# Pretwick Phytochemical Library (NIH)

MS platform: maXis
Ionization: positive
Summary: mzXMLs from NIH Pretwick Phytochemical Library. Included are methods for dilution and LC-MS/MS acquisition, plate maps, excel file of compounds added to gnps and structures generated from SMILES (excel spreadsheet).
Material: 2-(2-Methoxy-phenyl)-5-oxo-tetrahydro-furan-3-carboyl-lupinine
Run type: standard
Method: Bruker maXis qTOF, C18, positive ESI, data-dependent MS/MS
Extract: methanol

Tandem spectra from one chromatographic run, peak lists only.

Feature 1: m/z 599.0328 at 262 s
110.0951 | 1068
137.9097 | 739
152.1104 | 862
191.0014 | 945
250.8436 | 698
253.1246 | 718
263.1166 | 760
265.1090 | 801
265.1414 | 1006
266.0798 | 1315
267.1249 | 1109
268.2258 | 718
315.0441 | 1006
320.1445 | 1129
330.6779 | 1047
336.0779 | 924
356.0279 | 760
356.1427 | 10000
357.1437 | 3101
359.1592 | 822
448.0185 | 760
540.3378 | 842

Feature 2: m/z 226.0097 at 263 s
97.9928 | 1803
110.0990 | 2688
115.0616 | 1476
135.1795 | 1606
144.0435 | 1541
147.0013 | 1968
151.0838 | 2131
154.0645 | 9673
155.0714 | 7837
156.0703 | 1509
160.8988 | 1639
161.0516 | 1541
166.0685 | 3115
167.0709 | 6494
168.0773 | 3936
171.0696 | 1672
182.0615 | 2917
182.0807 | 1672
183.0684 | 10000
211.0642 | 2656
212.0720 | 2491
222.9998 | 2788

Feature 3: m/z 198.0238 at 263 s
101.9446 | 4160
107.8493 | 3279
110.9509 | 3840
113.9626 | 3279
122.9439 | 4160
128.0664 | 3679
129.0581 | 4160
133.1072 | 2720
138.9447 | 3601
140.0496 | 3679
143.0473 | 3760
154.0641 | 10000
154.1226 | 3120
155.0725 | 6479
156.0956 | 3279
166.0639 | 3999
167.0702 | 5122
168.0751 | 3279
169.0995 | 3040
178.9867 | 2959
183.0676 | 4160
184.0681 | 4160

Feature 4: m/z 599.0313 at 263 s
110.0948 | 2419
134.9990 | 2258
176.1067 | 2205
188.1843 | 1720
193.0064 | 1882
220.9834 | 2043
222.8097 | 2742
233.0583 | 1882
265.1772 | 2097
286.0524 | 1882
296.8020 | 2581
309.1165 | 1882
356.1432 | 10000
357.1488 | 5376
358.1568 | 1936
375.0678 | 1774
441.1993 | 1827
450.4697 | 2043
459.2433 | 2903
485.1773 | 1936
502.0013 | 2366
535.3025 | 2312

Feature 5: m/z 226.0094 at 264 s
104.0471 | 2181
106.0379 | 2910
110.0929 | 7817
111.1059 | 2181
115.0529 | 2788
116.0434 | 2788
125.0558 | 2910
135.0451 | 2849
139.0528 | 2727
143.0875 | 2424
144.1513 | 2969
154.0647 | 7031
155.0773 | 8184
157.0268 | 2424
166.0642 | 2849
167.0716 | 9150
168.0722 | 4607
169.0786 | 2605
182.0509 | 2242
183.0658 | 10000
184.0640 | 2605
211.0658 | 3577

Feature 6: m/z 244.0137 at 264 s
126.0437 | 1235
130.0638 | 1205
131.0497 | 1626
131.9019 | 1355
135.0430 | 2108
139.0513 | 1385
144.0438 | 2229
148.0290 | 1205
154.0641 | 6777
155.0714 | 4187
156.0786 | 1476
166.0664 | 2469
167.0732 | 6899
173.1136 | 1837
182.0650 | 1626
182.9139 | 1416
183.0664 | 10000
183.1051 | 1355
184.0813 | 1416
194.0832 | 1716
198.0908 | 1326
211.0556 | 1989

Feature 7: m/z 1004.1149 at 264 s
129.0104 | 5273
259.1156 | 3000
338.1342 | 6729
339.1494 | 3545
356.1394 | 10000
357.1531 | 3455
385.1753 | 4182
435.0250 | 3000
515.2686 | 3728
551.8857 | 3364
567.7073 | 4092
587.2578 | 3091
596.9588 | 3274
673.5734 | 2637
782.9341 | 2637
802.0505 | 2910
874.7779 | 2817
890.0844 | 3000
923.5920 | 2727
943.9473 | 2910
948.9803 | 3000
1001.6902 | 3181

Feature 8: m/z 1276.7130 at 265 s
167.0454 | 693
247.0844 | 767
351.3638 | 990
352.1514 | 1015
356.1456 | 10000
357.1435 | 2920
358.1580 | 792
359.0759 | 743
374.1620 | 743
374.2005 | 767
427.0831 | 693
441.1318 | 1139
634.8485 | 990
756.9571 | 668
787.7363 | 866
815.0044 | 1114
840.8885 | 743
858.3267 | 891
902.6572 | 1460
944.0033 | 941
1021.4015 | 916
1248.0585 | 693

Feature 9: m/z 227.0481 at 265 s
95.8918 | 2179
97.9944 | 2051
101.9262 | 2435
103.9454 | 2949
104.9604 | 3269
110.0948 | 2949
121.0640 | 2179
138.9654 | 2179
144.9095 | 1923
149.9552 | 3782
154.0554 | 2886
155.0759 | 2179
156.0728 | 4167
156.9716 | 3206
165.9870 | 2500
167.0708 | 10000
173.0112 | 2949
182.0559 | 1923
183.0678 | 6152
198.0929 | 4551
211.0610 | 2756
221.0182 | 3013

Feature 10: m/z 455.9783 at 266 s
109.0947 | 2263
111.0995 | 2105
138.1326 | 2789
139.9102 | 2105
150.1405 | 2684
151.8426 | 2526
152.1417 | 10000
153.1501 | 1895
154.1221 | 2105
168.1402 | 2053
208.9095 | 2578
224.1299 | 1895
226.0230 | 2263
227.1201 | 2211
252.0327 | 1842
274.1046 | 2368
274.8993 | 2632
329.7801 | 2474
356.9890 | 2422
396.1140 | 2211
398.0851 | 2422
450.3795 | 2422

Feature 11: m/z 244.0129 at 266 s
102.9818 | 3132
128.0603 | 2529
131.0482 | 1927
133.0539 | 2651
135.0448 | 2229
139.0499 | 1868
140.0632 | 1989
143.8406 | 2169
147.1124 | 1868
154.0628 | 4639
155.0727 | 4819
156.0738 | 2529
163.0386 | 3132
167.0760 | 2469
170.0968 | 2289
182.0613 | 2832
183.0656 | 10000
184.0648 | 2891
188.0363 | 2410
198.0933 | 2229
211.0582 | 2832
212.0685 | 2410

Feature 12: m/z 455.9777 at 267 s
152.1401 | 10000
153.0466 | 4841
153.1426 | 1895
178.1190 | 3579
205.1332 | 3684
210.8108 | 526
212.9996 | 4526
224.1774 | 5791
224.9051 | 4631
236.8983 | 3789
273.0674 | 2737
275.1763 | 4211
303.0081 | 3474
323.8647 | 3474
326.0388 | 2000
407.4349 | 2106
412.8359 | 3052
413.0098 | 2421
438.3052 | 4316
439.2933 | 4211

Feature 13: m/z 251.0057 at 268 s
115.0551 | 3179
116.0556 | 3643
117.0680 | 2947
121.0682 | 3411
127.0486 | 2947
127.0688 | 4651
130.0404 | 3799
133.0638 | 5425
145.0647 | 10000
146.8589 | 2869
148.0480 | 2869
149.0595 | 2559
160.0498 | 4187
163.0512 | 3022
163.0756 | 3257
173.0566 | 3799
174.0598 | 2480
175.0778 | 2791
177.0581 | 3799
192.0804 | 4573
198.9175 | 3953
213.0083 | 2791

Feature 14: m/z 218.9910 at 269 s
101.9504 | 2340
102.9375 | 1986
115.0564 | 10000
120.0588 | 3120
121.0706 | 3049
131.0483 | 2979
134.0961 | 2198
135.0450 | 2625
145.0630 | 2128
145.0798 | 2695
146.0716 | 3120
148.0531 | 2198
163.0286 | 2766
173.0559 | 2979
175.0725 | 2554
189.1407 | 2554
196.0316 | 3545
196.8628 | 3049

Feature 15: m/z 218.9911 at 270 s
102.0490 | 4199
103.0527 | 3301
105.0361 | 3000
105.0688 | 3601
114.0263 | 4399
115.0548 | 8599
116.0649 | 3401
117.0706 | 5000
119.0493 | 5200
131.0439 | 3000
132.0567 | 4800
145.0638 | 10000
146.0844 | 2900
147.0766 | 2600
150.0140 | 4800
173.8766 | 2700
189.1355 | 3000
215.0735 | 3601

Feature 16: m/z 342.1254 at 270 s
104.8689 | 3071
130.9608 | 439
133.0680 | 2983
138.0546 | 5000
145.0993 | 4561
146.9294 | 3420
152.1416 | 10000
159.8854 | 3948
212.0341 | 4124
220.0729 | 1316
223.0799 | 2896
283.1210 | 4299
294.8881 | 3071
297.8930 | 4473
342.1249 | 3948

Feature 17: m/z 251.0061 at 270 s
111.9257 | 1803
115.0546 | 5532
118.0762 | 2008
131.0564 | 2255
132.0598 | 1639
136.0833 | 1639
139.0620 | 1926
143.0590 | 1844
145.0652 | 10000
146.0714 | 2090
147.0761 | 1721
160.0502 | 2172
163.0725 | 6680
163.0949 | 2213
175.0780 | 1926
177.0851 | 2050
191.0756 | 2910
192.0783 | 1681
193.0726 | 1639
207.1045 | 2090
218.0786 | 1639
220.0729 | 1803

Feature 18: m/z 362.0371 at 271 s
110.0988 | 10000
152.1053 | 2246
176.9049 | 3333
180.0984 | 2610
188.0966 | 3623
286.9445 | 1449
289.0285 | 3188
302.1744 | 2246
308.9340 | 2319
323.2318 | 2319
330.8186 | 4275

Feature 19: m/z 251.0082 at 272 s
94.9975 | 2966
102.0449 | 2896
103.0567 | 6689
104.0592 | 2620
115.0529 | 3794
116.0541 | 3379
117.0662 | 3862
120.0611 | 2690
120.0894 | 3794
131.0465 | 3035
135.0797 | 3999
145.0661 | 10000
147.0821 | 4966
148.0531 | 3379
167.9211 | 2690
169.0293 | 2896
182.1018 | 2275
191.8768 | 3103
192.0744 | 6001
193.0779 | 3311
200.0029 | 2345
210.1024 | 2275

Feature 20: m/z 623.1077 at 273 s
114.9185 | 3279
124.0785 | 2881
140.1507 | 4080
261.0976 | 3760
266.9169 | 2561
273.0649 | 2800
361.8836 | 2321
373.2378 | 10000
374.2377 | 4800
390.7026 | 4241
391.2457 | 2800
403.0491 | 2959
410.2088 | 2800
427.2149 | 2639
458.8419 | 2720
480.9163 | 2800
519.3610 | 2881
527.8133 | 2561
542.2128 | 2321
545.0853 | 2959
593.8654 | 4641
619.7055 | 3040

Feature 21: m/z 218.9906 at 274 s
102.0450 | 3130
104.0634 | 3206
105.0688 | 3054
107.0476 | 3589
115.0561 | 10000
116.0521 | 3130
120.9220 | 4045
130.0071 | 3970
131.0499 | 9692
132.0546 | 5571
135.0797 | 3665
137.9167 | 3511
143.0424 | 3130
143.0686 | 2749
145.0648 | 3511
146.0716 | 4199
160.0491 | 3589
163.1407 | 2900
171.0382 | 3816
190.0677 | 2976
194.0279 | 3054
204.0399 | 3054

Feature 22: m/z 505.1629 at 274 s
119.9152 | 6984
123.0586 | 6347
145.0705 | 9839
146.0694 | 5712
155.0480 | 6347
191.9377 | 6824
214.8955 | 7140
222.1535 | 5712
224.9178 | 5712
237.8835 | 7140
242.0580 | 10000
244.9993 | 7932
258.0565 | 9523
261.1027 | 7777
340.2025 | 6347
396.8243 | 6192
411.2094 | 6508
430.2275 | 8570
439.9584 | 5873
451.0652 | 9362
456.4367 | 7140
503.2728 | 6984

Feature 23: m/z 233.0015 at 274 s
115.0566 | 9199
130.0437 | 4900
131.0411 | 3701
134.0733 | 3000
145.0618 | 7300
146.0694 | 10000
151.0813 | 4600
159.0435 | 3601
197.1258 | 1200
198.9210 | 4500
201.0509 | 3401
220.0907 | 4299

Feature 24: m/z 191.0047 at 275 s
103.0508 | 10000
115.0559 | 9253
116.0562 | 5747
131.0850 | 5000
132.0529 | 4255
143.0615 | 2554
146.0742 | 4575

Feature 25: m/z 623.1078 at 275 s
173.9790 | 1246
174.1523 | 1282
185.9901 | 1103
219.0791 | 1423
220.9330 | 1139
234.9061 | 1459
249.1506 | 1743
273.0672 | 1743
273.1276 | 1672
291.0796 | 1459
296.0616 | 1566
307.0099 | 1246
373.2365 | 10000
374.2390 | 2954
375.2180 | 1957
391.2184 | 1637
419.1455 | 2100
438.5110 | 1103
467.0599 | 1103
473.7982 | 1388
480.7638 | 1282
579.8406 | 1246

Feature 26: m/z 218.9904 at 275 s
103.0533 | 2029
104.0612 | 2500
107.0503 | 1746
114.0482 | 2642
115.0561 | 8115
116.0541 | 2500
117.0705 | 1840
130.0398 | 1840
131.0513 | 6934
132.0962 | 2595
144.0915 | 1650
145.0640 | 10000
146.0692 | 2029
147.0837 | 1887
148.0798 | 1887
152.9657 | 1698
159.0483 | 2452
166.8910 | 2264

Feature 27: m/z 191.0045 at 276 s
102.0529 | 5156
104.0085 | 3579
107.0507 | 4736
107.0692 | 4526
115.0539 | 3052
116.0605 | 3474
118.0415 | 3789
121.0619 | 4946
130.0365 | 4631
131.0506 | 4631
145.0607 | 10000
146.0716 | 3052
148.1113 | 1158
148.1331 | 4211
164.0467 | 526
175.1121 | 947

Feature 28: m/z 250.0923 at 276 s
104.0633 | 2054
105.0748 | 1335
115.0336 | 1781
115.0522 | 8081
119.0818 | 1438
129.0526 | 1472
129.0714 | 1541
131.0518 | 1952
132.0551 | 1404
133.0654 | 1472
144.0031 | 1506
145.0641 | 10000
146.0706 | 2910
148.0856 | 1678
160.0563 | 1438
163.0770 | 1506
164.0748 | 1610
173.0507 | 1438
192.0808 | 1438
204.0822 | 1644
207.0986 | 1370
208.9501 | 1472

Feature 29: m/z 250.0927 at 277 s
109.0699 | 3142
113.1311 | 1238
115.0593 | 3047
128.0537 | 5142
130.0423 | 4856
132.0505 | 4856
133.0587 | 3618
144.0700 | 4189
145.0679 | 3809
146.1005 | 3809
149.0981 | 1714
152.0563 | 4285
155.9661 | 1904
161.0627 | 4951
161.0854 | 3999
165.0757 | 3237
174.1048 | 3428
191.0919 | 2285
234.1073 | 2761
250.0889 | 10000

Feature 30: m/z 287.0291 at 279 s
152.0614 | 5674
229.1763 | 10000
234.9580 | 10000
253.9645 | 8379
285.1408 | 7837
